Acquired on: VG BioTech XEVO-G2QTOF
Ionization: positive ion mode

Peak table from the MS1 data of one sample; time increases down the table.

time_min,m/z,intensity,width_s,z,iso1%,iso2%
1.56,121.064,4.0e2,1,-,-,-
1.57,135.945,4.9e2,3,-,-,-
1.60,143.959,3.8e2,2,-,-,-
1.60,180.048,3.6e2,3,-,-,-
1.60,163.938,3.5e2,3,-,-,-
1.60,310.088,7.4e2,3,-,-,-
1.61,186.956,4.3e2,1,1,13,-
1.62,130.966,4.7e2,1,-,-,-
1.62,130.053,3.5e2,1,-,-,-
1.62,310.096,3.7e2,1,-,-,-
1.63,129.019,4.8e2,2,-,-,-
1.63,201.955,3.8e2,1,-,-,-
1.63,310.086,6.1e2,1,-,-,-
1.64,182.078,3.4e2,1,-,-,-
1.64,130.052,8.6e2,1,-,-,-
1.64,233.949,3.7e2,1,-,-,-
1.64,121.065,3.6e2,3,-,-,-
1.65,361.956,3.6e2,1,-,-,-
1.65,233.060,8.4e2,1,-,-,-
1.65,113.963,4.6e2,2,-,-,-
1.66,129.019,4.7e2,2,-,-,-
1.66,256.958,3.7e2,2,-,-,-
1.66,201.959,3.2e2,1,-,-,-
1.67,162.024,5.7e2,2,-,-,-
1.67,304.960,4.1e2,2,-,-,-
1.67,213.958,3.8e2,2,-,-,-
1.67,256.962,4.8e2,2,-,-,-
1.68,188.948,4.7e2,2,-,-,-
1.68,213.961,4.2e2,1,-,-,-
1.68,215.019,4.0e2,1,-,-,-
1.69,158.961,3.4e2,1,-,-,-
1.69,162.020,3.4e2,1,-,-,-
1.69,361.960,3.8e2,2,-,-,-
1.69,285.932,3.6e2,1,-,-,-
1.70,113.961,3.5e2,1,-,-,-
1.70,136.074,4.5e2,1,-,-,-
1.71,411.003,3.7e2,1,-,-,-
1.71,179.051,4.8e2,1,-,-,-
1.71,201.956,3.6e2,2,-,-,-
1.71,229.973,3.3e2,1,-,-,-
1.72,213.965,5.9e2,2,-,-,-
1.72,215.018,3.9e2,1,-,-,-
1.72,401.952,3.7e2,2,-,-,-
1.72,233.945,5.4e2,4,-,-,-
1.72,361.956,5.2e2,2,1,27,-
1.72,141.959,4.2e2,4,-,-,-
1.72,304.952,3.3e2,2,-,-,-
1.72,213.961,4.7e2,1,-,-,-
1.72,201.960,3.9e2,1,-,-,-
1.73,361.950,5.1e2,1,-,-,-
1.73,188.948,3.8e2,1,-,-,-
1.73,113.964,4.4e2,1,-,-,-
1.73,157.013,4.3e2,2,-,-,-
1.73,198.044,3.6e2,1,-,-,-
1.74,401.948,3.8e2,2,-,-,-
1.74,201.954,3.8e2,2,-,-,-
1.74,361.960,5.7e2,1,-,-,-
1.74,215.014,3.2e2,1,-,-,-
1.74,358.103,8.6e2,2,-,-,-
1.75,129.018,9.3e2,6,-,-,-
1.75,139.002,8.7e2,7,-,-,-
1.75,205.952,7.2e2,4,-,-,-
1.75,308.096,5.0e2,1,-,-,-
1.76,233.943,4.3e2,1,-,-,-
1.76,358.096,9.0e2,1,-,-,-
1.76,198.039,3.4e2,1,-,-,-
1.77,136.076,4.6e2,1,-,-,-
1.77,188.947,5.3e2,3,-,-,-
1.77,411.010,4.8e2,2,-,-,-
1.77,111.008,4.0e2,3,-,-,-
1.78,205.956,4.4e2,1,-,-,-
1.78,165.057,8.7e2,2,-,-,-
1.78,215.014,5.6e2,3,-,-,-
1.78,128.052,3.7e2,1,-,-,-
1.79,213.965,4.5e2,1,-,-,-
1.79,308.086,3.2e2,1,-,-,-
1.79,205.952,7.5e2,4,-,-,-
1.79,136.078,4.3e2,1,-,-,-
1.79,304.956,4.2e2,1,-,-,-
1.80,411.007,3.9e2,1,1,37,-
1.80,233.950,4.1e2,1,-,-,-
1.80,327.966,4.6e2,0,-,-,-
1.80,233.946,5.0e2,4,1,19,-
1.81,165.053,9.4e2,3,1,14,-
1.81,121.064,3.5e2,2,-,-,-
1.81,411.014,5.5e2,1,-,-,-
1.81,401.944,3.5e2,1,-,-,-
1.81,271.961,3.3e2,1,-,-,-
1.82,158.961,3.8e2,4,-,-,-
1.82,201.953,3.2e2,2,-,-,-
1.82,233.952,3.3e2,1,-,-,-
1.83,141.960,6.5e2,2,-,-,-
1.83,361.963,4.5e2,2,-,-,-
1.83,215.019,3.6e2,2,-,-,-
1.84,201.958,3.3e2,2,-,-,-
1.84,129.021,3.4e2,1,-,-,-
1.84,228.964,7.6e2,1,-,-,-
1.84,233.947,6.7e2,2,-,-,-
1.84,256.963,6.7e2,1,-,-,-
1.85,135.946,3.1e2,1,-,-,-
1.86,491.972,4.9e2,2,-,-,-
1.86,396.054,3.9e2,2,-,-,-
1.86,229.159,3.8e2,1,-,-,-
1.86,928.032,3.4e2,2,-,-,-
1.87,129.037,7.7e2,2,-,-,-
1.87,249.964,3.6e2,1,-,-,-
1.87,129.059,5.4e2,2,-,-,-
1.87,228.970,3.7e2,1,-,-,-
1.87,133.049,3.6e2,1,-,-,-
1.87,87.026,5.9e2,2,-,-,-
1.87,325.077,8.5e2,2,-,-,-
1.87,796.149,4.4e2,1,-,-,-
1.88,98.060,3.9e2,2,-,-,-
1.88,229.155,6.3e2,1,-,-,-
1.88,438.054,4.5e2,1,-,-,-
1.88,795.144,7.0e2,2,-,-,-
1.88,928.008,4.7e2,3,1,55,-
1.89,158.958,4.1e2,1,-,-,-
1.89,133.014,3.8e2,1,-,-,-
1.89,619.139,3.3e2,2,-,-,-
1.89,412.011,3.3e2,1,-,-,-
1.89,124.040,5.7e2,2,-,-,-
1.89,396.050,3.4e2,1,-,-,-
1.89,211.062,5.7e2,1,-,-,-
1.89,491.977,4.6e2,2,-,-,-
1.89,619.129,3.5e2,2,-,-,-
1.90,211.064,5.8e2,2,-,-,-
1.90,173.139,5.0e2,2,-,-,-
1.90,127.039,3.9e2,3,-,-,-
1.91,113.034,6.9e2,2,-,-,-
1.91,322.028,4.2e2,1,-,-,-
1.91,307.085,6.1e2,0,-,-,-
1.92,166.072,7.8e2,2,1,11,-
1.92,119.049,6.7e2,2,-,-,-
1.92,183.090,5.3e2,1,-,-,-
1.92,137.078,4.0e2,1,-,-,-
1.92,241.151,7.6e2,1,-,-,-
1.92,450.195,5.9e2,1,1,20,-
1.92,85.028,3.5e2,3,-,-,-
1.93,332.139,7.0e2,1,-,-,-
1.93,166.057,6.3e2,2,-,-,-
1.93,307.075,4.9e2,1,-,-,-
1.93,186.956,3.6e2,1,-,-,-
1.93,424.062,3.5e2,2,-,-,-
1.93,470.107,6.9e2,2,-,-,-
1.93,101.021,4.4e2,1,-,-,-
1.93,210.058,4.0e2,1,-,-,-
1.93,145.048,5.0e2,3,-,-,-
1.93,323.039,4.4e2,1,-,-,-
1.93,406.209,4.3e2,1,-,-,-
1.93,307.081,6.7e2,2,-,-,-
1.93,122.069,5.3e2,1,-,-,-
1.93,333.994,4.0e2,1,-,-,-
1.94,334.001,5.5e2,2,-,-,-
1.94,381.042,4.1e2,1,-,-,-
1.94,380.046,3.5e2,1,-,-,-
1.94,322.040,5.9e2,1,-,-,-
1.94,175.088,4.0e2,1,-,-,-
1.94,322.035,3.7e2,1,-,-,-
1.94,381.053,3.4e2,1,-,-,-
1.94,230.985,3.4e2,2,-,-,-
1.95,130.967,4.6e2,4,-,-,-
1.95,101.023,7.0e2,2,-,-,-
1.95,247.131,3.5e2,2,-,-,-
1.96,186.955,4.3e2,1,-,-,-
1.96,139.003,4.0e2,0,-,-,-
1.97,269.107,6.0e2,3,-,-,-
1.97,133.031,5.5e2,1,-,-,-
1.97,154.991,3.3e2,1,-,-,-
1.97,133.035,4.8e2,1,-,-,-
1.97,182.985,4.4e2,2,-,-,-
1.98,151.042,4.4e2,1,-,-,-
1.98,141.958,3.8e2,1,-,-,-
1.99,113.965,3.9e2,2,-,-,-
2.00,241.155,6.5e2,1,-,-,-
2.00,169.978,3.4e2,4,-,-,-
2.01,182.981,4.6e2,1,-,-,-
2.01,141.956,4.1e2,1,-,-,-
2.01,160.078,7.4e2,2,-,-,-
2.01,147.046,3.5e2,1,-,-,-
2.02,137.062,4.3e2,1,-,-,-
2.03,130.969,4.1e2,1,-,-,-
2.03,182.985,3.7e2,1,-,-,-
2.03,241.161,3.3e2,1,-,-,-
2.03,241.150,3.2e2,2,-,-,-
2.03,286.095,3.1e2,1,-,-,-
2.04,229.155,4.2e2,2,-,-,-
2.05,133.108,4.0e2,1,-,-,-
2.05,196.044,3.2e2,1,-,-,-
2.05,154.989,3.7e2,1,-,-,-
2.05,176.036,3.9e2,1,-,-,-
2.05,229.159,3.3e2,1,-,-,-
2.06,186.956,8.3e2,6,-,-,-
2.06,176.039,3.6e2,3,-,-,-
2.06,128.948,3.5e2,2,-,-,-
2.06,182.985,7.7e2,1,-,-,-
2.06,254.165,3.9e2,1,-,-,-
2.07,140.036,5.1e2,2,-,-,-
2.07,130.969,4.6e2,1,-,-,-
2.07,342.138,3.6e2,1,-,-,-
2.08,229.156,5.2e2,3,-,-,-
2.08,141.959,4.6e2,1,-,-,-
2.08,132.104,4.2e2,1,-,-,-
2.09,130.967,5.0e2,4,-,-,-
2.11,195.067,7.0e2,3,-,-,-
2.11,286.092,5.6e2,2,-,-,-
2.12,221.093,4.8e2,2,-,-,-
2.12,203.082,7.5e2,3,-,-,-
2.12,149.064,4.7e2,2,-,-,-
2.12,147.047,3.3e2,1,-,-,-
2.12,178.124,3.8e2,1,-,-,-
2.12,182.984,4.8e2,5,-,-,-
2.12,175.084,3.8e2,3,-,-,-
2.13,175.089,3.3e2,1,-,-,-
2.13,169.973,3.2e2,1,-,-,-
2.14,169.977,3.8e2,1,-,-,-
2.14,203.086,4.7e2,1,-,-,-
2.15,127.039,5.8e2,3,-,-,-
2.15,163.061,5.2e2,2,-,-,-
2.15,318.037,6.6e2,0,-,-,-
2.15,146.044,4.6e2,1,-,-,-
2.15,582.153,3.6e2,1,-,-,-
2.15,229.107,8.3e2,3,-,-,-
2.16,120.080,3.2e2,2,-,-,-
2.16,582.161,3.9e2,1,-,-,-
2.16,166.084,3.8e2,2,-,-,-
2.16,318.037,5.5e2,1,-,-,-
2.16,85.030,3.5e2,1,-,-,-
2.17,286.137,4.0e2,1,-,-,-
2.17,319.049,6.4e2,1,-,-,-
2.17,130.965,5.0e2,2,-,-,-
2.17,303.081,6.6e2,1,-,-,-
2.17,319.044,5.9e2,2,-,-,-
2.18,182.984,3.8e2,1,-,-,-
2.18,308.110,3.2e2,1,-,-,-
2.18,287.109,4.1e2,2,-,-,-
2.19,286.093,4.0e2,1,-,-,-
2.19,141.958,3.9e2,1,-,-,-
2.19,286.137,4.9e2,2,-,-,-
2.20,182.985,5.4e2,1,-,-,-
2.20,186.956,7.2e2,4,-,-,-
2.21,271.071,3.3e2,2,-,-,-
2.21,182.983,4.9e2,2,-,-,-
2.22,286.141,7.0e2,3,-,-,-
2.22,130.966,5.1e2,4,-,-,-
2.22,128.950,4.5e2,3,-,-,-
2.22,181.060,3.4e2,1,-,-,-
2.22,154.989,4.8e2,1,-,-,-
2.23,271.081,4.3e2,1,-,-,-
2.23,271.074,5.1e2,1,-,-,-
2.23,191.038,3.4e2,1,-,-,-
2.23,208.064,3.4e2,1,-,-,-
2.23,169.977,5.2e2,1,-,-,-
2.24,181.067,6.9e2,2,-,-,-
2.24,110.021,3.3e2,0,-,-,-
2.24,168.048,3.3e2,1,-,-,-
2.24,148.060,3.2e2,1,-,-,-
2.25,371.126,3.9e2,1,-,-,-
2.25,163.038,3.5e2,2,-,-,-
2.25,191.035,6.1e2,2,-,-,-
2.25,166.087,4.8e2,1,-,-,-
2.25,181.063,3.3e2,1,-,-,-
2.25,182.986,3.8e2,1,-,-,-
2.25,199.985,3.7e2,1,-,-,-
2.26,141.958,3.3e2,1,-,-,-
2.26,181.067,3.2e2,1,-,-,-
2.26,290.987,5.7e2,1,-,-,-
2.26,192.065,5.0e2,2,-,-,-
2.26,166.090,3.9e2,1,-,-,-
2.26,148.053,4.3e2,1,-,-,-
2.27,321.096,4.5e2,1,-,-,-
2.27,290.982,3.7e2,2,-,-,-
2.27,279.087,3.2e2,1,-,-,-
2.27,361.025,4.4e2,1,-,-,-
2.28,166.084,3.8e2,1,-,-,-
2.28,165.057,8.1e2,3,-,-,-
2.28,119.052,6.9e2,2,-,-,-
2.28,141.522,3.8e2,3,-,-,-
2.28,279.092,3.3e2,1,-,-,-
2.28,262.991,8.6e2,3,-,-,-
2.28,321.091,8.0e2,2,-,-,-
2.28,173.022,7.5e2,3,2,24,-
2.29,302.127,4.0e2,1,-,-,-
2.29,174.020,3.7e2,1,-,-,-
2.29,302.119,3.2e2,2,-,-,-
2.29,290.985,6.5e2,2,-,-,-
2.29,168.044,5.1e2,5,-,-,-
2.29,184.019,5.0e2,3,-,-,-
2.29,147.065,5.4e2,1,-,-,-
2.29,113.964,3.3e2,1,-,-,-
2.29,87.026,3.3e2,3,-,-,-
2.29,101.041,6.9e2,1,-,-,-
2.30,245.985,4.6e2,1,-,-,-
2.30,168.050,4.2e2,1,-,-,-
2.30,98.060,3.8e2,3,-,-,-
2.30,154.991,4.3e2,3,-,-,-
2.30,180.065,4.5e2,0,-,-,-
2.31,128.951,4.8e2,1,-,-,-
2.31,147.068,5.1e2,0,-,-,-
2.31,247.129,3.8e2,1,-,-,-
2.31,209.042,3.2e2,1,-,-,-
2.31,204.079,3.5e2,1,-,-,-
2.32,138.055,8.4e2,1,-,-,-
2.33,182.984,6.3e2,3,-,-,-
2.33,306.039,6.1e2,2,-,-,-
2.34,158.080,5.5e2,1,-,-,-
2.35,394.198,3.9e2,1,-,-,-
2.35,154.990,3.7e2,1,-,-,-
2.35,236.132,8.8e2,1,-,-,-
2.35,130.966,5.9e2,3,-,-,-
2.35,178.051,3.4e2,1,-,-,-
2.35,167.092,8.0e2,1,-,-,-
2.35,190.133,4.0e2,1,-,-,-
2.36,169.978,6.0e2,1,-,-,-
2.36,190.121,3.3e2,1,-,-,-
2.36,141.958,3.3e2,2,-,-,-
2.36,127.038,4.1e2,2,-,-,-
2.37,190.084,3.5e2,1,-,-,-
2.37,454.170,5.2e2,1,-,-,-
2.37,320.128,3.2e2,1,-,-,-
2.38,103.054,6.0e2,3,-,-,-
2.38,485.216,5.6e2,2,-,-,-
2.38,186.955,7.1e2,1,-,-,-
2.38,485.203,6.5e2,2,1,22,-
2.38,178.049,6.0e2,2,-,-,-
2.38,141.955,3.5e2,1,-,-,-
2.38,190.082,3.9e2,1,-,-,-
2.39,186.957,6.8e2,1,-,-,-
2.39,190.086,4.3e2,0,-,-,-
2.40,241.049,7.8e2,1,-,-,-
2.40,141.959,4.8e2,1,-,-,-
2.41,124.039,8.0e2,3,1,14,-
2.41,320.130,4.7e2,3,-,-,-
2.41,320.134,5.5e2,3,1,21,-
2.41,167.090,4.9e2,1,1,18,-
2.41,182.982,4.1e2,3,-,-,-
2.41,186.950,3.4e2,1,-,-,-
2.41,167.086,3.2e2,1,-,-,-
2.41,130.966,5.8e2,1,-,-,-
2.42,159.082,3.4e2,2,-,-,-
2.42,196.060,4.4e2,2,-,-,-
2.42,154.986,3.2e2,1,-,-,-
2.43,373.046,3.8e2,2,-,-,-
2.43,146.061,3.6e2,5,-,-,-
2.43,112.075,5.5e2,2,-,-,-
2.43,385.111,5.2e2,3,-,-,-
2.43,140.071,4.1e2,3,-,-,-
2.43,358.084,3.8e2,1,-,-,-
2.43,130.967,5.0e2,4,-,-,-
2.44,169.051,3.5e2,1,-,-,-
2.44,169.979,3.5e2,3,-,-,-
2.44,385.117,4.8e2,1,-,-,-
2.44,171.997,3.5e2,1,-,-,-
2.44,159.086,3.4e2,1,-,-,-
2.45,166.082,4.5e2,1,-,-,-
2.45,320.140,3.3e2,2,-,-,-
2.45,161.061,4.4e2,1,-,-,-
2.45,178.091,3.3e2,1,-,-,-
2.45,358.090,5.4e2,1,-,-,-
2.46,178.088,3.8e2,2,-,-,-
2.46,140.070,3.2e2,1,-,-,-
2.46,162.055,4.4e2,2,-,-,-
2.46,161.063,4.2e2,2,-,-,-
2.46,223.054,4.9e2,4,-,-,-
2.46,195.123,3.3e2,2,-,-,-
2.47,231.048,5.0e2,2,-,-,-
2.47,358.086,3.2e2,1,-,-,-
2.47,439.225,8.8e2,1,1,31,-
2.47,169.976,4.2e2,1,-,-,-
2.47,227.101,3.5e2,2,-,-,-
2.47,217.106,3.4e2,1,-,-,-
2.47,225.080,3.8e2,1,-,-,-
2.48,127.039,7.3e2,2,-,-,-
2.48,182.985,4.5e2,6,-,-,-
2.48,146.082,5.0e2,1,-,-,-
2.48,384.116,5.0e2,1,-,-,-
2.49,219.135,6.9e2,1,-,-,-
2.49,141.958,3.3e2,1,-,-,-
2.49,130.969,3.8e2,1,-,-,-
2.50,182.985,5.1e2,3,-,-,-
2.50,112.075,3.6e2,1,-,-,-
2.51,182.982,4.0e2,2,-,-,-
2.51,202.106,7.9e2,2,-,-,-
2.51,130.966,7.5e2,6,-,-,-
2.51,202.109,7.3e2,1,-,-,-
2.51,471.100,3.5e2,2,-,-,-
2.51,240.052,3.3e2,1,-,-,-
2.52,184.097,5.2e2,3,-,-,-
2.53,171.993,3.6e2,1,-,-,-
2.53,193.148,6.0e2,1,-,-,-
2.54,154.989,3.7e2,3,-,-,-
2.54,186.956,9.2e2,4,-,-,-
2.54,220.120,8.0e2,1,-,-,-
2.54,141.958,3.9e2,1,-,-,-
2.54,225.077,3.9e2,1,-,-,-
2.55,194.136,4.1e2,2,-,-,-
2.55,193.144,8.4e2,2,-,-,-
2.55,194.131,4.0e2,1,-,-,-
2.55,175.113,3.9e2,1,-,-,-
2.55,182.988,3.8e2,1,-,-,-
